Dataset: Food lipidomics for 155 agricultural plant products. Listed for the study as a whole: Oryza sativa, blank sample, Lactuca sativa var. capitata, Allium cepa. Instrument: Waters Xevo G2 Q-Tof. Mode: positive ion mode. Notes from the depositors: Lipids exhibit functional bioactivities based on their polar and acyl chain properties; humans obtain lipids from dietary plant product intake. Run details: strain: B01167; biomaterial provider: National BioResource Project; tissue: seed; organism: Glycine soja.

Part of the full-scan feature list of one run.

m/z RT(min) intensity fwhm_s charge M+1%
129.093 14.10 5.7e2 2 - -
195.124 14.10 8.4e2 3 - -
137.099 14.10 6.0e2 2 - -
203.092 14.10 5.9e2 1 - -
245.144 14.11 8.4e2 3 - -
262.169 14.11 7.8e2 2 - -
225.184 14.11 6.1e2 2 - -
288.180 14.11 1.2e3 5 - -
228.133 14.11 6.0e2 4 - -
149.925 14.12 1.1e3 2 - -
213.148 14.12 8.1e2 2 - -
149.025 14.12 6.9e2 3 - -
139.046 14.12 5.9e2 2 - -
391.275 14.12 8.9e2 2 - -
197.118 14.12 8.1e2 3 - -
274.170 14.12 7.8e2 2 - -
269.132 14.12 6.3e2 5 - -
271.188 14.12 6.3e2 3 - -
229.108 14.12 5.8e2 11 - -
260.151 14.13 1.2e3 3 - -
267.161 14.13 9.1e2 4 - -
245.138 14.13 7.7e2 2 - -
129.105 14.13 1.0e3 4 - -
188.955 14.13 2.0e3 2 - -
239.129 14.13 9.2e2 5 - -
246.171 14.13 8.7e2 7 - -
193.123 14.13 7.8e2 4 - -
223.133 14.13 7.7e2 2 - -
225.114 14.14 1.6e3 1 - -
181.123 14.14 9.2e2 1 - -
251.188 14.14 8.1e2 2 - -
195.137 14.14 1.2e3 2 - -
171.100 14.14 1.1e3 2 - -
255.125 14.14 7.6e2 1 - -
165.093 14.14 6.1e2 2 - -
187.099 14.15 7.2e2 7 - -
253.181 14.15 7.0e2 3 - -
265.144 14.15 6.5e2 2 - -
151.093 14.16 6.0e2 1 - -
155.107 14.16 1.4e3 7 - -
199.097 14.16 8.7e2 3 - -
141.093 14.16 8.7e2 5 - -
197.154 14.16 8.2e2 2 - -
139.077 14.16 7.8e2 5 - -
213.147 14.17 8.3e2 2 - -
251.185 14.17 7.1e2 1 - -
149.028 14.17 5.8e2 2 - -
267.121 14.17 5.7e2 3 - -
197.118 14.18 1.0e3 2 - -
267.158 14.18 8.4e2 2 - -
262.161 14.18 7.9e2 2 - -
241.145 14.18 7.4e2 5 - -
195.105 14.18 6.6e2 2 - -
185.119 14.19 1.0e3 2 - -
225.111 14.19 8.8e2 3 - -
195.100 14.19 6.5e2 6 - -
111.082 14.19 6.2e2 10 - -
255.192 14.19 5.7e2 2 - -
141.087 14.19 7.8e2 4 - -
253.183 14.19 7.2e2 2 - -
276.175 14.19 6.6e2 2 - -
255.123 14.19 5.8e2 4 - -
185.116 14.19 1.1e3 4 - -
225.147 14.19 7.3e2 2 - -
171.103 14.20 1.0e3 3 - -
167.107 14.20 1.1e3 4 - -
188.958 14.21 1.4e3 19 - -
223.091 14.21 7.1e2 2 - -
244.155 14.21 1.1e3 15 - -
245.139 14.21 9.2e2 4 - -
151.079 14.21 6.2e2 1 - -
229.137 14.22 1.3e3 2 - -
129.103 14.22 1.1e3 1 - -
267.161 14.22 6.3e2 4 - -
171.149 14.22 9.8e2 10 - -
246.171 14.22 8.5e2 1 - -
217.110 14.22 6.8e2 3 - -
257.141 14.22 5.9e2 6 - -
199.092 14.22 1.3e3 2 - -
271.158 14.22 7.5e2 3 - -
230.140 14.23 5.6e2 2 - -
228.197 14.24 1.4e3 14 - -
201.113 14.24 1.0e3 16 - -
101.061 14.24 7.6e2 5 - -
157.094 14.24 7.2e2 3 - -
229.144 14.25 9.2e2 2 - -
129.104 14.25 7.9e2 2 - -
246.130 14.25 6.9e2 1 - -
253.143 14.25 9.2e2 5 - -
197.112 14.25 7.2e2 4 - -
170.129 14.26 1.2e3 10 - -
185.118 14.26 9.9e2 7 - -
246.168 14.26 9.3e2 4 - -
171.105 14.26 9.1e2 2 - -
167.110 14.26 8.7e2 3 - -
134.117 14.26 8.5e2 1 - -
211.098 14.26 8.5e2 11 - -
171.153 14.26 8.0e2 2 - -
227.198 14.26 6.2e2 5 - -
181.120 14.26 5.8e2 6 - -
141.094 14.27 7.7e2 2 - -
139.075 14.27 7.0e2 5 - -
187.096 14.27 7.0e2 5 - -
267.113 14.27 6.6e2 2 - -
157.086 14.27 1.3e3 4 - -
255.117 14.27 1.0e3 4 - -
279.157 14.27 9.9e2 8 - -
155.974 14.27 6.7e2 2 - -
115.075 14.28 9.7e2 4 - -
167.104 14.28 9.3e2 2 - -
269.140 14.28 5.9e2 3 - -
213.150 14.29 1.3e3 5 - -
123.081 14.29 1.1e3 9 - -
225.113 14.29 1.1e3 5 - -
255.159 14.29 1.1e3 7 - -
229.141 14.29 1.0e3 1 - -
267.155 14.29 9.7e2 4 - -
288.179 14.29 8.5e2 6 - -
141.085 14.29 8.4e2 2 - -
269.133 14.29 8.1e2 2 - -
185.083 14.29 6.8e2 5 - -
166.958 14.29 6.6e2 1 - -
169.123 14.29 6.3e2 9 - -
190.958 14.29 1.3e3 17 - -
119.091 14.29 9.9e2 5 - -
318.190 14.29 6.8e2 6 1 32
196.999 14.29 6.3e2 1 - -
197.155 14.29 6.2e2 9 - -
130.160 14.30 1.4e3 1 - -
262.161 14.30 1.1e3 3 - -
179.106 14.30 1.0e3 2 - -
211.133 14.30 2.3e3 15 - -
213.111 14.30 1.2e3 3 - -
190.956 14.30 1.2e3 4 - -
271.152 14.30 8.6e2 8 - -
288.182 14.30 6.6e2 1 - -
274.164 14.31 9.0e2 9 - -
257.136 14.31 6.3e2 3 - -
193.124 14.32 9.0e2 3 - -
253.180 14.32 6.3e2 4 - -
229.104 14.32 6.0e2 6 - -
260.149 14.32 1.2e3 12 - -
243.122 14.32 8.4e2 5 - -
219.170 14.32 6.0e2 2 - -
165.095 14.32 9.3e2 1 - -
211.096 14.32 9.1e2 2 - -
246.169 14.32 8.1e2 1 - -
173.078 14.32 5.7e2 2 - -
269.140 14.33 6.4e2 2 - -
153.089 14.33 6.3e2 1 - -
182.185 14.33 6.2e2 2 - -
179.108 14.33 5.7e2 2 - -
185.111 14.33 1.6e3 4 - -
139.076 14.33 9.0e2 3 - -
288.177 14.33 7.0e2 1 - -
223.133 14.33 6.4e2 2 - -
241.178 14.34 6.0e2 2 - -
304.184 14.34 5.7e2 2 - -
127.075 14.34 1.0e3 2 - -
225.149 14.34 9.1e2 5 - -
255.162 14.35 9.1e2 6 - -
267.152 14.35 9.1e2 4 - -
194.118 14.35 7.0e2 2 - -
237.150 14.35 6.2e2 6 - -
201.114 14.35 8.5e2 3 - -
225.073 14.35 8.1e2 1 - -
153.092 14.35 7.9e2 4 - -
211.099 14.35 9.3e2 1 - -
199.170 14.35 7.5e2 1 - -
181.119 14.35 5.7e2 2 - -
269.246 14.35 5.7e2 3 - -
309.214 14.36 8.5e2 2 - -
195.137 14.36 7.9e2 5 - -
279.162 14.36 8.5e2 3 - -
255.194 14.36 6.2e2 4 - -
119.085 14.36 6.1e2 2 - -
235.138 14.36 5.7e2 4 - -
245.139 14.37 8.8e2 5 - -
165.092 14.37 8.8e2 1 - -
149.026 14.37 7.6e2 2 - -
269.135 14.37 6.5e2 2 - -
274.164 14.38 8.7e2 1 - -
262.166 14.38 8.2e2 5 - -
257.134 14.38 7.3e2 4 - -
237.144 14.38 6.0e2 2 - -
251.186 14.38 1.2e3 2 - -
260.152 14.38 1.1e3 2 - -
153.087 14.38 1.0e3 2 - -
241.149 14.38 8.5e2 2 - -
195.104 14.39 7.5e2 2 - -
269.139 14.39 6.3e2 2 - -
197.153 14.39 5.6e2 2 - -
241.145 14.39 1.3e3 5 - -
269.175 14.40 6.8e2 4 - -
244.151 14.41 8.8e2 3 - -
171.103 14.41 8.3e2 1 - -
243.120 14.41 7.0e2 3 - -
134.118 14.41 8.3e2 2 - -
199.097 14.41 7.5e2 10 - -
123.073 14.41 5.8e2 2 - -
